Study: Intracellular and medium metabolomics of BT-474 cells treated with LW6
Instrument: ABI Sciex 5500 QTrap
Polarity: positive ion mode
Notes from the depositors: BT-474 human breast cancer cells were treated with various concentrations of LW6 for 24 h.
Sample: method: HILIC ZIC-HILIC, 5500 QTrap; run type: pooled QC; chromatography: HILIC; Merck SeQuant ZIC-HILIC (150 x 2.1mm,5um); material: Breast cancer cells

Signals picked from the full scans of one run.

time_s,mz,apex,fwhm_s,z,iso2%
216,69.070,1.7e3,5,-,-
218,86.096,4.7e3,12,-,-
251,456.800,5.5e3,4,-,-
255,456.800,8.0e3,3,-,-
261,69.070,4.1e6,12,-,-
264,86.096,5.1e6,9,-,-
266,456.800,1.1e4,4,-,-
371,122.027,1.0e5,8,-,-
384,90.055,9.8e5,8,-,-
415,76.039,6.3e5,9,-,-
462,122.027,2.6e4,6,-,-
613,60.080,1.7e6,19,-,-
